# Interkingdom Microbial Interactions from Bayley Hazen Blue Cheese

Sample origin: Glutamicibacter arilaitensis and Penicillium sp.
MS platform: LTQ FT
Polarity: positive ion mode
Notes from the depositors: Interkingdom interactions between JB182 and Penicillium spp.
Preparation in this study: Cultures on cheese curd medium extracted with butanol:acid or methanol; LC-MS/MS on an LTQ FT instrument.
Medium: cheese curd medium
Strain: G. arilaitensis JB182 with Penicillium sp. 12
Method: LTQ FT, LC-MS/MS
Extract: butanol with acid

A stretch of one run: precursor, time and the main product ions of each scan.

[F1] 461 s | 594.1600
295.243 | 100; 296.308 | 39; 311.200 | 73; 337.126 | 100; 365.183 | 54; 382.884 | 45
508.959 | 43; 530.983 | 66; 576.278 | 34; 577.005 | 42

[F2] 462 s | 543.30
379.159 | 59; 400.883 | 33; 425.280 | 30; 457.980 | 100; 479.863 | 42; 498.812 | 18
502.577 | 20; 507.239 | 21; 511.730 | 18; 525.232 | 64

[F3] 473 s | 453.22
295.358 | 52; 302.998 | 20; 319.292 | 32; 365.242 | 41; 409.370 | 62; 420.309 | 53
421.246 | 100; 425.180 | 21; 434.453 | 35; 435.314 | 71

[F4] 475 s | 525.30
306.944 | 20; 349.220 | 8; 393.180 | 11; 465.347 | 12; 469.258 | 34; 479.416 | 17
481.344 | 20; 493.256 | 100; 506.702 | 10; 507.463 | 36

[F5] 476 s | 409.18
149.042 | 50; 162.912 | 67; 264.724 | 72; 276.952 | 49; 321.303 | 75; 334.952 | 53
365.125 | 62; 377.245 | 57; 381.672 | 48; 391.236 | 100

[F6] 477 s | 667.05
481.720 | 11; 543.597 | 8; 547.668 | 12; 581.174 | 16; 603.326 | 13; 631.219 | 10
634.515 | 17; 635.385 | 100; 648.196 | 17; 649.193 | 47

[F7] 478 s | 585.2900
303.347 | 18; 416.959 | 17; 419.126 | 31; 541.344 | 29; 547.380 | 29; 549.486 | 29
553.246 | 39; 554.013 | 17; 566.596 | 42; 567.357 | 100

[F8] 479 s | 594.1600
309.250 | 23; 365.257 | 27; 531.148 | 33; 549.197 | 49; 561.340 | 63; 562.471 | 34
563.490 | 29; 575.392 | 51; 576.328 | 33; 577.233 | 100

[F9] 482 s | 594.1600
463.176 | 51; 531.055 | 53; 535.358 | 51; 561.267 | 100; 563.282 | 48; 571.314 | 38
575.252 | 42; 576.387 | 84; 577.311 | 92; 585.173 | 32

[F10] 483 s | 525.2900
241.169 | 12; 307.150 | 35; 348.856 | 22; 437.508 | 14; 469.197 | 54; 480.693 | 15
481.484 | 32; 493.248 | 100; 507.150 | 38; 515.946 | 20

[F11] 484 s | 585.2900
171.046 | 17; 215.137 | 14; 457.127 | 14; 541.360 | 21; 547.453 | 30; 549.292 | 16
552.399 | 19; 553.450 | 42; 566.654 | 28; 567.404 | 100

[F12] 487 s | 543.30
243.028 | 35; 287.217 | 68; 305.199 | 72; 321.400 | 46; 437.253 | 46; 455.226 | 86
457.789 | 39; 499.408 | 43; 507.152 | 100; 508.105 | 41

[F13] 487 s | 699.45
481.444 | 62; 520.489 | 39; 535.205 | 39; 552.103 | 41; 597.424 | 59; 602.540 | 41
637.144 | 61; 671.620 | 60; 681.299 | 100; 682.249 | 64

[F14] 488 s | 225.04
104.889 | 3; 125.030 | 4; 139.860 | 6; 147.129 | 3; 165.154 | 4; 179.081 | 7
197.047 | 11; 207.032 | 10; 208.995 | 100; 211.088 | 17

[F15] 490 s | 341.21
185.022 | 6; 199.043 | 10; 212.956 | 9; 285.143 | 12; 295.163 | 56; 299.183 | 17
312.961 | 26; 323.256 | 6; 325.024 | 100; 326.178 | 7

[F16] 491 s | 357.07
266.958 | 33; 267.997 | 42; 269.028 | 100; 285.002 | 15; 285.942 | 14; 287.001 | 40
295.303 | 5; 313.070 | 3; 339.222 | 6; 341.207 | 6

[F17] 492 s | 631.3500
375.214 | 43; 455.214 | 49; 546.933 | 40; 568.173 | 53; 569.312 | 41; 587.308 | 60
595.236 | 80; 596.321 | 45; 599.340 | 68; 613.405 | 100

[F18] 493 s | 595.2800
269.096 | 35; 286.253 | 13; 375.115 | 11; 549.374 | 25; 562.645 | 21; 563.353 | 100
564.362 | 30; 577.317 | 21; 578.174 | 18; 585.830 | 11

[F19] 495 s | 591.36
177.210 | 34; 309.286 | 56; 353.088 | 31; 397.215 | 29; 473.137 | 42; 528.422 | 29
547.330 | 46; 559.401 | 31; 573.174 | 100; 574.295 | 35

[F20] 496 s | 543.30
287.203 | 39; 305.296 | 76; 321.131 | 41; 331.196 | 37; 349.247 | 39; 425.192 | 45
455.292 | 70; 499.289 | 55; 507.261 | 100; 525.143 | 77

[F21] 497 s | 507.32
194.962 | 60; 349.340 | 21; 376.232 | 21; 387.253 | 16; 419.112 | 48; 461.281 | 30
463.434 | 21; 475.218 | 100; 489.251 | 45; 491.067 | 19

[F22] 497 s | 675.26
419.214 | 35; 419.827 | 30; 574.968 | 37; 591.179 | 38; 639.352 | 48; 643.273 | 36
644.402 | 31; 655.609 | 29; 656.294 | 100; 657.284 | 63

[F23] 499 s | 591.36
327.168 | 25; 397.219 | 31; 419.378 | 26; 420.262 | 23; 473.248 | 27; 503.233 | 32
505.710 | 24; 547.298 | 100; 559.382 | 37; 573.206 | 97

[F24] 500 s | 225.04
125.081 | 4; 179.115 | 7; 181.046 | 5; 183.153 | 3; 193.094 | 4; 197.173 | 15
203.153 | 4; 207.092 | 21; 209.050 | 100; 211.070 | 26

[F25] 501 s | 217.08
129.034 | 29; 147.097 | 85; 149.124 | 26; 155.079 | 71; 161.061 | 50; 171.074 | 26
173.042 | 32; 174.998 | 70; 189.124 | 94; 199.140 | 100

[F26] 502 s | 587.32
305.216 | 87; 331.262 | 36; 349.199 | 37; 365.191 | 43; 393.210 | 45; 499.330 | 88
551.271 | 100; 568.537 | 41; 569.354 | 79; 570.331 | 44

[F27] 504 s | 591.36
265.146 | 40; 309.203 | 84; 321.342 | 44; 419.300 | 48; 503.220 | 52; 506.872 | 60
547.227 | 100; 559.399 | 52; 573.276 | 92; 574.255 | 37

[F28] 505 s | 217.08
128.966 | 38; 147.059 | 94; 149.007 | 35; 155.057 | 70; 161.076 | 40; 171.001 | 31
173.003 | 57; 175.141 | 44; 189.081 | 96; 199.165 | 100

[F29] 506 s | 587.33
287.227 | 26; 305.219 | 33; 349.259 | 25; 393.237 | 39; 499.283 | 60; 541.730 | 31
542.971 | 30; 551.258 | 100; 569.311 | 34; 570.457 | 35

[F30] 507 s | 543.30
287.215 | 65; 305.192 | 80; 321.362 | 74; 349.268 | 55; 437.212 | 70; 455.212 | 100
458.116 | 72; 499.298 | 75; 507.142 | 63; 525.278 | 63

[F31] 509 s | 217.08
129.083 | 22; 147.057 | 45; 148.999 | 23; 155.065 | 60; 161.081 | 50; 170.906 | 22
172.973 | 34; 175.065 | 45; 189.052 | 78; 199.052 | 100

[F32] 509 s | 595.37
199.126 | 15; 331.172 | 9; 357.241 | 14; 431.300 | 10; 507.508 | 9; 551.302 | 10
563.250 | 100; 564.332 | 20; 576.537 | 14; 577.461 | 30

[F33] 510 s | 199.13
66.962 | 30; 72.916 | 100; 94.966 | 10; 109.050 | 82; 111.029 | 16; 119.094 | 18
137.038 | 21; 155.101 | 10; 171.111 | 13; 181.103 | 19

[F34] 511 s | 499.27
287.207 | 45; 305.232 | 54; 375.399 | 33; 411.349 | 100; 437.292 | 48; 453.305 | 56
455.276 | 70; 463.222 | 100; 467.361 | 38; 481.244 | 57

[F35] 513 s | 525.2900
295.322 | 21; 307.087 | 19; 453.303 | 17; 461.432 | 15; 463.329 | 21; 469.184 | 61
479.242 | 29; 481.341 | 28; 493.186 | 100; 507.344 | 28

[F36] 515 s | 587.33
305.157 | 39; 349.215 | 27; 393.262 | 33; 481.309 | 27; 499.291 | 100; 543.265 | 46
551.361 | 68; 555.450 | 38; 568.598 | 36; 569.361 | 46

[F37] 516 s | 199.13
66.961 | 26; 72.943 | 100; 95.026 | 9; 109.027 | 76; 111.001 | 12; 118.935 | 17
137.055 | 25; 155.026 | 10; 171.053 | 11; 181.098 | 22

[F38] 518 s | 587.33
217.090 | 37; 305.213 | 46; 331.257 | 37; 393.141 | 59; 499.386 | 100; 543.366 | 59
551.473 | 51; 555.566 | 42; 568.411 | 57; 569.269 | 62

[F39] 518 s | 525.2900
241.211 | 12; 307.182 | 10; 439.888 | 8; 453.239 | 8; 469.281 | 35; 479.316 | 15
481.204 | 28; 493.328 | 100; 507.232 | 21; 515.955 | 10

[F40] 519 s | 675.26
305.242 | 17; 419.364 | 22; 507.299 | 19; 606.972 | 17; 612.012 | 18; 630.906 | 32
642.543 | 21; 643.428 | 38; 656.344 | 100; 657.278 | 68

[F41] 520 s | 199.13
66.941 | 24; 72.881 | 100; 94.961 | 12; 108.933 | 70; 110.939 | 15; 118.982 | 22
137.013 | 24; 155.070 | 9; 171.123 | 9; 181.129 | 19

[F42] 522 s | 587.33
305.264 | 51; 393.079 | 45; 455.068 | 36; 481.185 | 43; 499.324 | 74; 543.339 | 80
551.339 | 94; 555.294 | 37; 568.343 | 52; 569.234 | 100

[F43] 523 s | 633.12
321.266 | 29; 351.020 | 22; 475.319 | 37; 491.221 | 60; 501.078 | 27; 544.226 | 21
588.843 | 22; 601.343 | 30; 614.216 | 44; 615.345 | 100

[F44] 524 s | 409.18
232.905 | 19; 245.154 | 18; 247.283 | 26; 259.126 | 28; 265.258 | 100; 321.199 | 29
363.213 | 17; 365.242 | 15; 377.332 | 22; 391.237 | 23

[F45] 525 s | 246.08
88.036 | 86; 102.046 | 80; 106.003 | 100; 145.946 | 21; 173.127 | 20; 183.098 | 34
202.172 | 62; 214.089 | 32; 218.112 | 36; 229.268 | 23

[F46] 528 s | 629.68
215.190 | 13; 303.199 | 30; 527.385 | 17; 533.201 | 11; 565.922 | 12; 585.256 | 25
591.487 | 23; 598.614 | 12; 611.236 | 100; 612.264 | 22

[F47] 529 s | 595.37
199.207 | 13; 269.233 | 15; 331.190 | 9; 465.311 | 12; 508.295 | 11; 551.203 | 14
563.274 | 100; 564.403 | 21; 577.279 | 16; 578.444 | 14

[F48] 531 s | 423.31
195.156 | 14; 261.138 | 20; 335.150 | 29; 377.325 | 19; 385.763 | 14; 387.347 | 16
391.259 | 100; 402.972 | 16; 405.292 | 22; 406.446 | 32

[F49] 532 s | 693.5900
579.249 | 33; 591.333 | 100; 607.870 | 61; 629.957 | 32; 633.829 | 37; 649.300 | 48
661.429 | 62; 668.682 | 52; 675.195 | 53; 676.338 | 75

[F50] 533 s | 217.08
133.074 | 23; 146.994 | 68; 149.024 | 31; 154.982 | 69; 161.114 | 62; 171.169 | 23
173.065 | 55; 175.115 | 40; 189.023 | 96; 199.196 | 100

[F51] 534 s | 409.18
151.105 | 12; 247.264 | 24; 265.293 | 100; 321.287 | 13; 346.132 | 13; 349.175 | 18
365.006 | 31; 377.126 | 18; 391.411 | 26; 392.331 | 12

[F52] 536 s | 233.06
135.034 | 15; 149.036 | 37; 163.152 | 12; 173.172 | 21; 187.096 | 37; 188.956 | 100
191.164 | 13; 205.118 | 54; 215.196 | 46; 217.094 | 60

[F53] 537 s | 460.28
133.055 | 41; 177.011 | 100; 221.233 | 38; 265.076 | 45; 309.264 | 53; 371.151 | 92
397.104 | 39; 415.308 | 85; 416.455 | 46; 442.191 | 39

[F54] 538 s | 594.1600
311.352 | 31; 355.068 | 37; 531.011 | 38; 549.355 | 48; 561.426 | 58; 562.332 | 78
563.434 | 38; 575.297 | 72; 576.779 | 83; 577.393 | 100

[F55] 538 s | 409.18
134.974 | 16; 247.122 | 8; 265.278 | 100; 307.231 | 7; 321.233 | 13; 351.139 | 8
365.229 | 27; 377.316 | 21; 391.161 | 21; 400.043 | 14

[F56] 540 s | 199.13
66.992 | 26; 90.993 | 9; 109.030 | 100; 111.059 | 18; 119.020 | 22; 136.954 | 30
152.917 | 9; 155.148 | 12; 171.003 | 20; 181.049 | 25

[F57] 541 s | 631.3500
305.305 | 51; 393.159 | 43; 543.167 | 36; 569.013 | 94; 587.227 | 49; 595.413 | 100
600.602 | 37; 612.428 | 38; 613.328 | 77; 614.299 | 35

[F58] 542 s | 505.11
221.187 | 18; 281.078 | 60; 282.069 | 41; 283.095 | 100; 298.766 | 22; 300.827 | 15
343.160 | 17; 417.080 | 39; 487.344 | 15; 488.995 | 15

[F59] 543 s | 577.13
193.056 | 61; 221.102 | 64; 321.276 | 100; 355.064 | 85; 415.088 | 78; 489.118 | 56
491.806 | 37; 533.126 | 55; 558.400 | 45; 559.282 | 60
